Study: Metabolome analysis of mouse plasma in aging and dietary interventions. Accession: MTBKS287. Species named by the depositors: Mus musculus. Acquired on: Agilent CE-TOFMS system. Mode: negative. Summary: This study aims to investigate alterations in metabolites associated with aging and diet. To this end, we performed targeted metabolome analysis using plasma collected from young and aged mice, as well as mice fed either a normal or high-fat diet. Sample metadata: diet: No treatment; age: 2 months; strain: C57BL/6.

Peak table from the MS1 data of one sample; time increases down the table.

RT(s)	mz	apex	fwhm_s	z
1087	59.984	1.5e4	19	-
1087	58.943	4.6e3	5	-
1087	60.186	6.5e3	39	-
1087	120.736	3.0e3	6	-
1087	61.269	2.1e3	10	-
1087	61.456	1.8e3	6	-
1088	58.786	4.1e3	5	-
1088	106.020	2.0e3	30	-
1088	118.788	1.6e3	5	-
1089	60.090	1.0e4	15	-
1089	59.812	9.2e3	6	-
1089	120.487	4.0e3	7	-
1089	120.640	3.3e3	11	-
1089	118.865	1.6e3	6	-
1089	121.691	1.5e3	5	-
1089	73.030	1.5e3	325	-
1089	60.683	3.2e3	5	-
1089	123.991	1.8e3	3	-
1090	60.167	6.7e3	18	-
1090	60.412	4.2e3	3	-
1090	118.681	1.7e3	9	-
1091	92.449	2.2e3	8	-
1091	96.975	1.7e3	26	-
1091	92.143	1.1e4	14	-
1091	61.666	1.5e3	5	-
1092	89.995	4.6e3	13	-
1093	92.215	4.1e3	8	-
1093	103.006	2.2e3	310	-
1094	60.719	3.0e3	5	-
1094	60.874	2.7e3	7	-
1094	61.192	2.3e3	5	-
1094	61.611	1.6e3	10	-
1095	61.547	1.7e3	7	-
1095	124.037	1.5e3	13	-
1096	58.943	4.2e3	7	-
1096	121.614	1.5e3	6	-
1097	59.843	8.9e3	4	-
1097	60.122	8.4e3	7	-
1097	60.665	3.2e3	6	-
1097	60.755	3.0e3	5	-
1097	61.137	2.5e3	11	-
1097	121.177	2.4e3	5	-
1099	60.186	6.4e3	5	-
1099	157.123	1.7e3	15	-
1099	60.783	2.7e3	3	-
1099	60.841	2.6e3	5	-
1099	121.639	1.5e3	6	-
1100	120.245	5.4e3	7	-
1100	58.934	4.3e3	5	-
1100	120.551	3.7e3	3	-
1100	123.991	1.8e3	13	-
1100	118.693	1.7e3	5	-
1101	120.436	4.1e3	7	-
1101	120.992	2.4e3	7	-
1101	61.205	2.2e3	5	-
1101	118.592	1.7e3	7	-
1102	119.786	9.3e3	9	-
1102	61.119	2.7e3	9	-
1103	58.560	2.9e3	5	-
1103	118.922	1.8e3	9	-
1103	59.933	7.5e3	7	-
1104	59.726	1.1e4	7	-
1105	96.971	1.9e3	9	-
1106	94.992	1.9e3	55	-
1106	118.175	1.9e3	9	-
1107	118.270	2.0e3	5	-
1107	119.531	1.6e4	5	-
1107	118.972	1.6e3	5	-
1108	60.190	6.4e3	6	-
1108	58.943	4.6e3	14	-
1108	92.215	4.3e3	3	-
1108	118.124	1.9e3	5	-
1109	58.666	3.8e3	5	-
1109	61.196	2.3e3	5	-
1109	121.562	1.6e3	5	-
1109	394.979	1.5e3	54	-
1110	60.090	1.0e4	4	-
1110	119.964	6.5e3	9	-
1110	120.245	5.7e3	13	-
1110	120.890	2.5e3	5	-
1110	117.979	1.7e3	5	-
1111	58.591	3.2e3	5	-
1111	61.510	1.7e3	8	-
1111	61.711	1.5e3	6	-
1111	119.990	6.1e3	6	-
1111	58.772	4.3e3	7	-
1111	61.574	1.6e3	4	-
1112	60.118	8.0e3	5	-
1112	120.205	6.7e3	7	-
1112	61.542	1.7e3	4	-
1112	121.600	1.6e3	9	-
1112	92.628	1.5e3	10	-
1113	60.204	6.0e3	11	-
1113	294.983	2.2e3	24	-
1114	61.091	3.0e3	13	-
1115	119.811	8.2e3	5	-
1115	121.203	2.3e3	7	-
1115	120.992	2.3e3	5	-
1115	106.021	1.7e3	24	-
1115	58.510	2.7e3	9	-
1116	96.971	1.9e3	26	-
1117	58.617	3.5e3	5	-
1117	92.527	1.8e3	7	-
1117	118.200	2.0e3	6	-
1117	124.038	1.7e3	14	-
1118	121.626	1.6e3	9	-
1119	60.150	6.8e3	5	-
1119	120.756	2.7e3	4	-
1119	120.954	2.5e3	5	-
1119	61.816	1.5e3	5	-
1119	91.037	1.6e3	4	-
1120	119.964	6.5e3	7	-
1120	61.638	1.6e3	7	-
1121	60.910	2.4e3	7	-
1121	121.306	2.0e3	5	-
1121	123.991	1.7e3	13	-
1121	92.192	4.9e3	402	-
1121	137.045	1.8e3	43	-
1121	61.538	1.7e3	6	-
1122	60.114	8.6e3	11	-
1122	120.500	3.7e3	6	-
1122	60.892	2.6e3	8	-
1123	119.990	6.1e3	5	-
1123	92.134	1.0e4	5	-
1123	92.164	5.5e3	5	-
1124	61.091	3.0e3	3	-
1124	61.141	2.5e3	7	-
1124	62.037	2.2e3	5	-
1125	96.975	1.7e3	13	-
1125	118.478	1.6e3	3	-
1126	59.609	1.5e4	5	-
1126	155.001	1.7e3	14	-
1127	119.722	1.1e4	7	-
1127	60.149	7.1e3	7	-
1127	150.045	1.5e3	87	-
1128	60.131	8.3e3	5	-
1128	92.315	3.1e3	10	-
1129	120.896	2.5e3	4	-
1129	61.328	1.9e3	5	-
1129	61.675	1.5e3	11	-
1129	60.497	4.0e3	7	-
1130	58.884	3.9e3	6	-
1130	120.934	2.4e3	12	-
1130	121.626	1.6e3	6	-
1131	119.531	1.6e4	16	-
1131	118.504	1.7e3	7	-
1131	92.550	1.6e3	3	-
1131	61.114	2.7e3	8	-
1131	118.061	1.8e3	5	-
1132	61.766	1.5e3	5	-
1133	59.816	9.2e3	7	-
1133	120.175	7.2e3	9	-
1133	61.323	2.0e3	6	-
1133	118.579	1.9e3	8	-
1133	123.991	1.9e3	8	-
1133	58.786	4.0e3	5	-
1133	58.915	3.9e3	5	-
1133	60.964	2.4e3	4	-
1133	294.983	2.3e3	11	-
1134	120.615	3.3e3	7	-
1134	118.415	1.9e3	13	-
1135	61.110	2.6e3	4	-
1135	155.006	1.6e3	7	-
1135	59.982	1.5e4	19	-
1135	89.998	5.4e3	158	-
1135	60.873	2.5e3	5	-
1136	60.122	8.6e3	5	-
1136	120.481	3.8e3	6	-
1137	58.943	4.5e3	7	-
1137	58.715	4.2e3	7	-
1137	118.929	1.8e3	7	-
1137	106.019	1.8e3	9	-
1137	120.519	3.7e3	7	-
1137	120.742	3.1e3	5	-
1138	58.741	4.2e3	10	-
1139	60.149	7.0e3	13	-
1139	60.167	6.8e3	54	-
1139	61.638	1.6e3	7	-
1139	60.090	1.0e4	5	-
1139	60.131	7.6e3	5	-
1139	59.951	7.0e3	5	-
1139	58.773	4.0e3	7	-
1140	155.001	1.7e3	9	-
1141	120.570	3.5e3	4	-
1141	118.770	1.6e3	5	-
1141	61.091	3.1e3	16	-
1142	106.019	1.7e3	10	-
1143	60.330	5.1e3	6	-
1143	58.969	4.4e3	10	-
1143	106.022	1.7e3	18	-
1143	96.971	1.6e3	10	-
1144	60.113	8.4e3	5	-
1144	58.920	3.8e3	8	-
1144	61.200	2.3e3	5	-
1145	124.041	1.6e3	7	-
1145	61.583	1.6e3	5	-
1145	92.134	9.4e3	6	-
1145	60.186	6.6e3	10	-
1145	120.245	5.6e3	4	-
1145	92.164	4.9e3	6	-
1145	61.337	2.0e3	5	-
1146	60.928	2.4e3	6	-
1147	94.993	1.8e3	9	-
1148	58.942	4.5e3	9	-
1148	120.621	3.4e3	5	-
1148	61.629	1.6e3	5	-
1149	120.947	2.4e3	11	-
1149	294.983	2.2e3	28	-
1149	61.355	1.9e3	7	-
1149	123.991	1.8e3	5	-
1150	118.080	2.0e3	7	-
1151	121.780	1.6e3	6	-
1151	61.647	1.5e3	11	-
1151	118.655	1.9e3	9	-
1151	118.694	1.6e3	5	-
1152	60.090	1.0e4	11	-
1152	61.560	1.7e3	7	-
1152	118.769	1.6e3	8	-
1153	120.175	7.3e3	7	-
1153	58.577	3.1e3	5	-
1153	61.150	2.5e3	5	-
1153	121.286	2.1e3	11	-
1153	121.645	1.6e3	11	-
1153	394.979	1.6e3	37	-
1153	294.976	2.3e3	6	-
1153	121.376	1.9e3	7	-
1154	61.173	2.3e3	5	-
1154	77.024	1.8e3	3	-
1156	121.459	1.9e3	9	-
1156	118.567	1.8e3	8	-
1157	60.465	4.1e3	6	-
1157	121.562	1.6e3	4	-
1157	60.692	3.1e3	7	-
1157	118.630	1.7e3	7	-
1158	60.488	3.9e3	7	-
1159	137.045	1.7e3	10	-
1159	106.022	1.6e3	6	-
1159	124.037	1.7e3	6	-
1159	61.505	1.7e3	3	-
1160	59.609	1.6e4	13	-
1160	58.906	4.0e3	5	-
1160	124.041	1.6e3	9	-
1160	150.045	1.6e3	67	-
1161	119.990	6.0e3	6	-
1161	58.973	4.1e3	5	-
1161	155.001	1.8e3	13	-
1162	60.149	7.2e3	5	-
1162	118.225	2.0e3	7	-
1163	59.870	8.3e3	6	-
1163	60.946	2.5e3	10	-
1164	60.833	2.6e3	5	-
1164	121.620	1.6e3	7	-
1165	60.090	1.0e4	12	-
1165	61.091	3.1e3	31	-
1165	121.171	2.3e3	5	-
1166	61.205	2.2e3	4	-
1166	61.319	2.1e3	8	-
1167	92.134	1.0e4	5	-
1167	58.942	4.5e3	6	-
1167	106.019	1.9e3	4	-
1167	118.731	1.6e3	6	-
1168	121.229	2.0e3	7	-
1169	60.792	2.7e3	5	-
1170	60.149	7.1e3	5	-
1170	118.156	2.0e3	6	-
1170	118.118	1.8e3	6	-
1171	119.938	6.8e3	7	-
1171	58.608	3.4e3	14	-
1171	118.402	1.9e3	7	-
1171	61.565	1.6e3	8	-
1172	60.208	6.3e3	5	-
1172	92.215	4.2e3	3	-
1172	121.562	1.7e3	7	-
1172	61.255	2.1e3	5	-
1172	118.839	1.7e3	5	-
1172	106.022	1.6e3	29	-
1173	60.122	8.7e3	15	-
1174	194.989	2.9e3	6	-
1174	65.999	1.5e3	25	-
1175	58.942	4.7e3	10	-
1175	118.929	1.8e3	9	-
1175	96.975	1.8e3	22	-
1176	137.049	1.6e3	3	-
1176	60.515	3.8e3	3	-
1176	118.112	1.9e3	5	-
1176	123.991	1.7e3	31	-
1177	61.501	1.7e3	6	-
1177	94.993	1.7e3	30	-
1177	118.769	1.6e3	6	-
1177	61.629	1.5e3	9	-
1178	77.023	2.5e3	13	-
1178	118.960	1.6e3	5	-
1178	60.801	2.8e3	5	-
1178	61.656	1.6e3	7	-
1179	58.639	3.9e3	7	-
1179	61.383	1.9e3	7	-
1180	60.466	4.2e3	5	-
1180	59.984	1.5e4	13	-
1180	118.256	2.0e3	9	-
1180	92.516	1.9e3	5	-
1181	60.778	2.8e3	8	-
1182	60.167	6.5e3	9	-
1182	118.175	2.0e3	5	-
1184	60.090	9.8e3	3	-
1185	92.215	4.1e3	10	-
1185	60.647	3.2e3	5	-
1185	61.752	1.5e3	9	-
1186	119.932	6.8e3	7	-
1186	121.242	2.2e3	6	-
1186	118.231	2.0e3	7	-
1186	60.384	4.5e3	5	-
1187	58.969	4.2e3	7	-
1188	61.592	1.6e3	5	-
1188	61.629	1.5e3	6	-
1188	60.190	6.5e3	7	-
1188	60.330	5.1e3	7	-
1188	58.617	3.6e3	5	-
1188	60.583	3.5e3	15	-
1188	120.986	2.4e3	11	-
1189	59.627	1.5e4	6	-
1189	89.998	4.7e3	17	-
1189	121.139	2.8e3	6	-
1189	118.845	1.7e3	7	-
1190	58.875	4.0e3	9	-
1190	236.076	1.6e3	18	-
1190	61.693	1.5e3	5	-
1190	121.229	2.3e3	7	-
1191	60.090	9.7e3	9	-
1191	119.938	6.7e3	4	-
1191	120.564	3.6e3	9	-
1191	60.873	2.6e3	4	-
1192	60.538	3.7e3	9	-
1192	120.564	3.6e3	9	-
1193	61.483	1.7e3	7	-
1193	92.634	1.5e3	7	-
1194	60.208	6.3e3	5	-
1194	60.430	4.1e3	3	-
1194	61.670	1.6e3	5	-
1194	92.338	3.0e3	5	-
1194	118.012	1.8e3	8	-
1195	120.276	5.2e3	4	-
1195	137.045	1.7e3	34	-
1196	58.741	4.0e3	7	-
1196	58.902	3.9e3	7	-
1196	60.928	2.4e3	17	-
1196	120.768	2.8e3	5	-
1196	155.001	2.0e3	35	-
1196	61.520	1.7e3	9	-
1197	119.531	1.6e4	10	-
1197	120.417	4.3e3	7	-
1197	121.748	1.5e3	4	-
1198	59.984	1.5e4	10	-
1198	60.114	8.4e3	5	-
1198	59.933	7.3e3	4	-
1198	120.245	5.5e3	17	-
1198	60.901	2.4e3	7	-
1198	124.041	1.7e3	5	-
1198	294.977	2.3e3	8	-
1198	94.992	1.9e3	23	-
1200	123.991	1.7e3	9	-
1200	106.019	1.7e3	9	-
1201	92.483	2.1e3	5	-
1201	118.694	1.7e3	4	-
1201	118.985	1.5e3	4	-
1202	119.932	6.8e3	5	-
1202	58.777	4.2e3	5	-
1202	61.419	2.0e3	3	-
1202	60.280	5.5e3	5	-
1202	92.164	5.1e3	7	-
1203	92.293	3.2e3	13	-
1204	294.983	2.4e3	30	-
1204	59.690	1.2e4	3	-
1204	60.186	6.5e3	13	-
1204	61.091	3.0e3	21	-
1204	58.546	2.5e3	5	-
1205	92.143	1.1e4	7	-
1206	59.856	8.4e3	7	-
1206	60.312	5.1e3	8	-
1206	60.167	6.6e3	8	-
1206	96.975	1.8e3	17	-
1206	124.037	1.5e3	5	-
1207	60.910	2.4e3	5	-
1207	118.124	1.9e3	5	-
1207	124.041	1.5e3	13	-
1208	122.043	2.7e3	6	-
1208	121.331	2.0e3	7	-
1208	118.326	1.9e3	4	-
1208	121.434	1.8e3	10	-
1208	60.149	6.9e3	13	-
1208	58.733	4.0e3	4	-
1210	120.551	3.8e3	10	-
1210	60.475	4.1e3	7	-
1211	58.943	4.5e3	7	-
1212	60.787	2.7e3	5	-
1212	294.976	2.2e3	13	-
1212	394.979	1.6e3	16	-
1213	120.609	3.5e3	5	-
1213	61.110	2.8e3	5	-
1213	61.291	2.0e3	7	-
1214	59.627	1.5e4	8	-
